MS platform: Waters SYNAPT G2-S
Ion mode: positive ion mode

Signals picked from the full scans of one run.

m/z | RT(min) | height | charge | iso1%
413.238 | 2.28 | 4.6e3 | 1 | 41
228.026 | 2.28 | 4.3e3 | - | -
196.028 | 2.30 | 4.9e3 | - | -
407.184 | 2.32 | 7.0e4 | 1 | 22
259.115 | 2.32 | 6.7e4 | - | -
174.023 | 2.32 | 6.3e4 | 1 | 9
236.023 | 2.32 | 6.0e4 | 1 | 11
275.080 | 2.32 | 5.7e4 | 1 | 11
210.044 | 2.32 | 5.0e4 | 1 | 11
196.055 | 2.32 | 3.8e4 | - | -
178.044 | 2.32 | 3.2e4 | - | -
105.034 | 2.32 | 2.4e4 | - | -
222.007 | 2.32 | 2.1e4 | - | -
118.065 | 2.32 | 2.1e4 | - | -
368.991 | 2.32 | 1.9e4 | 1 | 15
254.033 | 2.32 | 1.8e4 | - | -
347.970 | 2.32 | 1.7e4 | 1 | 18
378.121 | 2.32 | 1.5e4 | - | -
198.050 | 2.32 | 1.4e4 | - | -
300.011 | 2.32 | 1.2e4 | - | -
240.017 | 2.32 | 1.1e4 | - | -
351.064 | 2.32 | 1.0e4 | - | -
206.039 | 2.32 | 9.9e3 | - | -
208.005 | 2.32 | 9.0e3 | 1 | 26
231.021 | 2.32 | 9.0e3 | - | -
143.073 | 2.32 | 8.8e3 | - | -
180.039 | 2.32 | 7.2e3 | - | -
323.997 | 2.32 | 7.1e3 | - | -
359.130 | 2.32 | 6.8e3 | - | -
95.049 | 2.32 | 6.5e3 | - | -
375.095 | 2.32 | 6.3e3 | - | -
278.044 | 2.32 | 6.0e3 | - | -
387.002 | 2.32 | 5.9e3 | - | -
240.043 | 2.32 | 5.8e3 | - | -
202.047 | 2.32 | 5.2e3 | - | -
228.054 | 2.32 | 5.1e3 | - | -
189.995 | 2.32 | 5.0e3 | - | -
403.088 | 2.32 | 4.3e3 | - | -
113.986 | 2.32 | 4.1e3 | - | -
258.027 | 2.32 | 4.0e3 | - | -
242.040 | 2.32 | 3.8e3 | - | -
363.942 | 2.32 | 3.8e3 | - | -
289.119 | 2.32 | 3.7e3 | - | -
224.050 | 2.32 | 3.6e3 | - | -
365.980 | 2.32 | 3.5e3 | - | -
382.149 | 2.33 | 5.1e4 | 1 | 22
596.303 | 2.33 | 2.1e4 | 1 | 25
240.053 | 2.33 | 1.4e4 | - | -
317.629 | 2.33 | 1.4e4 | 2 | 28
369.076 | 2.33 | 1.3e4 | - | -
316.015 | 2.33 | 9.3e3 | - | -
205.990 | 2.33 | 6.6e3 | - | -
224.089 | 2.33 | 5.6e3 | - | -
325.992 | 2.33 | 5.5e3 | - | -
187.108 | 2.33 | 5.3e3 | - | -
199.064 | 2.33 | 5.2e3 | - | -
364.959 | 2.33 | 5.1e3 | - | -
258.065 | 2.33 | 4.3e3 | - | -
353.928 | 2.33 | 3.9e3 | - | -
458.179 | 2.33 | 3.9e3 | - | -
263.060 | 2.33 | 3.7e3 | - | -
190.017 | 2.35 | 3.1e4 | - | -
148.007 | 2.35 | 1.7e4 | - | -
208.028 | 2.35 | 1.6e4 | - | -
224.000 | 2.35 | 5.8e3 | - | -
245.069 | 2.35 | 4.9e3 | - | -
489.179 | 2.37 | 5.8e3 | 2 | 55
262.060 | 2.37 | 3.9e3 | - | -
465.197 | 2.40 | 1.2e4 | - | -
470.205 | 2.40 | 9.0e3 | 2 | 53
120.081 | 2.40 | 6.9e3 | - | -
237.121 | 2.40 | 5.8e3 | - | -
168.113 | 2.41 | 3.2e4 | - | -
348.060 | 2.41 | 6.8e3 | - | -
288.039 | 2.41 | 5.1e3 | - | -
332.095 | 2.41 | 4.5e3 | - | -
469.228 | 2.43 | 3.8e4 | - | -
283.128 | 2.43 | 2.1e4 | - | -
209.128 | 2.43 | 1.1e4 | - | -
281.149 | 2.43 | 8.1e3 | - | -
208.062 | 2.43 | 6.1e3 | - | -
279.686 | 2.43 | 4.4e3 | - | -
373.146 | 2.43 | 4.1e3 | - | -
240.032 | 2.43 | 4.0e3 | - | -
277.103 | 2.43 | 3.5e3 | - | -
549.245 | 2.45 | 7.3e4 | 2 | 55
115.045 | 2.45 | 6.6e4 | - | -
116.053 | 2.45 | 3.3e4 | - | -
114.037 | 2.45 | 3.2e4 | - | -
129.061 | 2.45 | 1.5e4 | - | -
240.926 | 2.45 | 8.2e3 | - | -
261.130 | 2.47 | 5.4e4 | 1 | 13
345.076 | 2.47 | 7.4e3 | - | -
231.907 | 2.47 | 6.1e3 | - | -
299.072 | 2.47 | 4.8e3 | - | -
569.292 | 2.47 | 4.1e3 | - | -
320.899 | 2.47 | 4.0e3 | - | -
214.917 | 2.48 | 2.9e4 | - | -
246.170 | 2.48 | 1.4e4 | - | -
183.033 | 2.48 | 1.3e4 | - | -
